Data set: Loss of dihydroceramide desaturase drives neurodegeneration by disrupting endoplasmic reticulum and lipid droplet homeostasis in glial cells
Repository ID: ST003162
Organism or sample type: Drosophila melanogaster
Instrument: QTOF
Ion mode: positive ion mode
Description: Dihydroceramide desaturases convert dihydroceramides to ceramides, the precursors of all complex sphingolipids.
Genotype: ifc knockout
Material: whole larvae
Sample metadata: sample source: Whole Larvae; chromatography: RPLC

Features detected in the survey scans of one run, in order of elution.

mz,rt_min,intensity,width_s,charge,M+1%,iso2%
1498.005,14.69,1.8e3,7,1,107,-
1421.529,14.69,1.6e3,5,-,-,-
1460.990,14.69,1.5e3,6,1,83,-
1177.233,14.69,1.4e3,7,2,119,-
760.498,14.69,1.3e3,9,-,-,-
791.484,14.69,1.3e3,7,2,87,-
902.467,14.70,6.5e3,9,-,-,-
1102.261,14.70,3.1e3,5,-,-,-
748.558,14.70,2.8e3,10,1,48,-
734.994,14.70,2.2e3,7,-,-,-
674.475,14.70,2.2e3,10,-,-,-
1120.749,14.70,1.8e3,7,-,-,-
1107.243,14.70,1.5e3,7,-,-,-
1220.390,14.70,1.3e3,6,-,-,-
573.487,14.71,2.0e3,7,-,-,-
1113.760,14.71,1.5e3,7,-,-,-
800.440,14.72,1.2e3,9,-,-,-
745.485,14.72,4.4e3,9,-,-,-
924.449,14.72,3.9e3,12,1,50,-
846.454,14.72,2.7e3,11,-,-,-
908.469,14.72,1.6e3,12,1,63,-
878.454,14.72,1.6e3,14,-,-,-
828.461,14.72,1.3e3,6,-,-,-
587.503,14.72,1.3e3,4,-,-,-
776.232,14.74,8.1e3,5,1,64,63
914.493,14.74,3.0e3,12,1,47,-
789.479,14.74,2.3e3,11,-,-,-
840.481,14.74,1.6e3,13,1,46,-
625.587,14.74,1.3e3,8,-,-,-
833.624,14.75,5.2e3,12,1,48,18
524.431,14.75,4.1e3,6,1,34,28
788.543,14.75,3.7e3,6,1,53,-
827.456,14.75,2.0e3,12,-,-,-
946.432,14.75,2.0e3,13,1,54,-
864.486,14.76,1.7e3,5,-,-,-
57.070,14.76,1.6e3,8,-,-,-
756.549,14.77,2.7e3,13,1,61,-
88.087,14.77,2.7e3,6,-,-,-
793.499,14.77,1.7e3,5,-,-,-
201.103,14.77,1.7e3,8,-,-,-
138.128,14.77,1.4e3,2,-,-,-
490.338,14.77,1.4e3,4,-,-,-
879.464,14.77,1.2e3,8,-,-,-
529.387,14.77,6.9e3,4,1,34,-
545.360,14.77,3.8e3,5,1,40,20
155.129,14.77,1.7e3,8,-,-,-
113.081,14.77,1.6e3,7,-,-,-
146.166,14.77,1.6e3,5,-,-,-
93.037,14.77,1.2e3,9,-,-,-
520.436,14.78,2.3e3,6,1,47,-
85.051,14.78,2.2e3,6,-,-,-
220.935,14.78,1.8e3,5,-,-,-
425.214,14.78,1.7e3,4,-,-,-
568.458,14.78,1.6e3,5,1,52,44
506.421,14.78,1.5e3,6,1,51,-
533.361,14.79,3.1e3,3,1,44,-
441.298,14.79,2.8e3,5,1,35,-
239.225,14.79,2.6e3,6,-,-,-
111.091,14.79,1.7e3,10,-,-,-
242.918,14.79,1.7e3,3,-,-,-
317.242,14.79,1.6e3,6,-,-,-
160.181,14.79,1.6e3,5,-,-,-
504.354,14.79,1.6e3,6,-,-,-
225.209,14.79,1.5e3,4,-,-,-
52.005,14.79,1.4e3,8,-,-,-
226.952,14.79,1.4e3,4,-,-,-
366.374,14.79,1.3e3,6,-,-,-
360.362,14.79,1.2e3,9,-,-,-
517.386,14.80,5.2e3,4,1,41,-
451.412,14.80,1.8e3,4,-,-,-
492.404,14.80,1.6e3,5,-,-,-
447.347,14.80,1.5e3,9,-,-,-
140.144,14.80,1.5e3,2,-,-,-
230.248,14.80,1.3e3,7,-,-,-
90.977,14.80,1.3e3,4,-,-,-
512.429,14.81,2.5e3,9,1,38,-
131.111,14.81,2.0e3,6,-,-,-
198.953,14.81,1.8e3,6,-,-,-
739.514,14.81,7.4e3,3,2,87,-
940.507,14.81,2.4e3,2,-,-,-
429.431,14.81,1.7e3,18,-,-,-
810.481,14.82,8.4e3,2,-,-,-
888.495,14.82,7.5e3,3,1,54,-
853.474,14.82,2.3e3,3,1,47,-
836.480,14.82,2.2e3,3,-,-,-
729.023,14.82,1.9e3,5,-,-,-
956.482,14.82,1.6e3,3,-,-,-
882.477,14.82,1.5e3,2,-,-,-
934.483,14.82,1.4e3,2,1,72,-
904.468,14.82,1.3e3,3,-,-,-
1104.278,14.83,4.0e3,3,2,115,-
950.465,14.83,2.9e3,5,1,54,-
1456.035,14.83,2.7e3,4,1,97,66
872.470,14.83,2.4e3,3,-,-,-
850.488,14.84,2.6e3,4,1,83,-
929.486,14.84,2.6e3,14,-,-,-
1141.787,14.84,2.1e3,10,-,-,-
814.489,14.85,3.2e3,15,1,44,-
1151.279,14.85,2.8e3,11,2,137,-
1259.917,14.85,1.7e3,3,2,85,-
799.513,14.85,1.6e3,14,-,-,-
761.009,14.85,1.6e3,3,-,-,-
1216.758,14.85,1.5e3,12,-,-,-
1185.271,14.85,1.4e3,2,2,160,-
1434.053,14.86,6.3e3,6,1,88,46
1140.283,14.86,2.6e3,10,-,-,-
1148.271,14.86,1.8e3,11,-,-,-
1511.534,14.86,1.7e3,9,2,104,-
1160.276,14.86,1.6e3,2,-,-,-
1550.035,14.86,1.5e3,10,-,-,-
1146.267,14.86,1.4e3,12,2,140,-
1498.026,14.86,1.3e3,12,-,-,-
636.460,14.86,6.5e3,7,1,44,-
749.513,14.86,4.5e3,8,1,62,-
1458.547,14.86,1.5e3,4,2,118,-
1106.293,14.87,6.4e3,9,1,105,29
1490.539,14.87,1.3e3,5,-,-,-
1114.278,14.88,2.7e3,9,2,121,-
125.000,14.88,1.9e3,11,-,-,-
1125.274,14.88,1.5e3,11,1,106,-
784.008,14.88,1.4e3,13,-,-,-
750.014,14.89,4.3e3,8,2,65,-
1479.544,14.89,2.2e3,7,2,92,-
1148.773,14.89,2.0e3,11,-,-,-
1516.042,14.89,1.6e3,7,2,152,-
1533.032,14.90,2.3e3,9,-,-,-
1471.054,14.91,8.4e3,7,2,181,-
743.033,14.91,3.9e3,10,-,-,-
1539.044,14.91,2.3e3,5,1,108,69
1484.559,14.91,2.2e3,8,2,207,-
1514.037,14.91,1.8e3,8,-,-,-
1561.027,14.91,1.7e3,6,1,104,-
1480.546,14.91,1.4e3,3,-,-,-
732.393,14.91,2.5e3,2,-,-,-
1125.775,14.91,2.0e3,9,-,-,-
1474.061,14.91,1.8e3,5,-,-,-
831.657,14.91,1.5e3,4,-,-,-
1521.536,14.91,1.3e3,4,2,183,-
384.747,14.92,2.3e3,11,-,-,-
1534.033,14.92,1.7e3,6,-,-,-
1523.038,14.92,1.6e3,6,-,-,-
1551.038,14.92,1.6e3,11,-,-,-
1532.529,14.92,1.6e3,5,1,147,-
98.984,14.92,1.6e3,5,-,-,-
1522.540,14.93,2.3e3,7,-,-,-
1160.274,14.93,1.8e3,6,-,-,-
1167.765,14.93,1.7e3,6,2,117,-
1259.918,14.93,1.5e3,6,2,103,-
1152.782,14.93,1.4e3,6,-,-,-
831.499,14.94,8.5e3,7,1,51,18
928.483,14.95,5.5e3,14,-,-,-
1140.784,14.95,3.7e3,10,2,84,-
774.575,14.95,2.1e3,18,1,66,-
1149.276,14.95,1.7e3,11,-,-,-
717.526,14.96,1.8e3,7,-,-,-
1186.270,14.96,1.5e3,5,-,-,-
1159.773,14.96,1.5e3,7,-,-,-
853.476,14.96,2.1e3,8,-,-,-
783.506,14.96,1.9e3,11,-,-,-
761.010,14.96,1.5e3,6,-,-,-
882.478,14.96,1.4e3,7,-,-,-
798.949,14.97,3.6e3,7,2,89,-
851.492,14.97,2.2e3,8,-,-,-
951.467,14.97,1.3e3,6,-,-,-
494.566,14.97,1.3e3,11,-,-,-
837.498,14.98,8.3e3,8,-,-,-
690.506,14.98,2.5e3,7,-,-,-
798.512,14.98,2.4e3,13,-,-,-
366.373,14.98,2.4e3,10,-,-,-
860.644,14.98,2.1e3,18,-,-,-
836.481,14.98,2.1e3,6,-,-,-
934.483,14.98,1.2e3,6,-,-,-
810.482,14.99,6.4e3,5,-,-,-
812.480,14.99,3.0e3,9,1,48,-
815.494,14.99,1.6e3,7,-,-,-
839.502,14.99,1.6e3,6,-,-,-
573.374,15.00,1.7e3,4,-,-,-
1469.041,15.00,1.5e3,5,1,74,-
888.495,15.01,6.3e3,9,1,49,-
859.639,15.01,4.4e3,17,-,-,-
760.493,15.01,4.2e3,6,1,50,-
483.405,15.01,3.4e3,7,1,45,-
872.470,15.01,2.4e3,7,-,-,-
838.500,15.01,3.6e3,10,-,-,-
584.524,15.01,2.5e3,6,-,-,-
764.520,15.01,2.4e3,6,-,-,-
987.784,15.01,2.1e3,5,1,88,-
1105.280,15.01,1.5e3,7,-,-,-
393.409,15.01,1.3e3,4,-,-,-
512.430,15.02,2.5e3,8,-,-,-
367.336,15.03,1.6e3,5,-,-,-
155.129,15.03,1.4e3,12,-,-,-
1104.279,15.03,1.3e3,9,-,-,-
101.115,15.04,1.4e3,11,-,-,-
1181.273,15.04,1.2e3,5,-,-,-
88.087,15.05,2.0e3,14,-,-,-
288.290,15.05,1.3e3,9,-,-,-
740.014,15.06,2.8e3,7,-,-,-
517.386,15.06,2.4e3,7,1,40,-
488.395,15.06,1.3e3,11,-,-,-
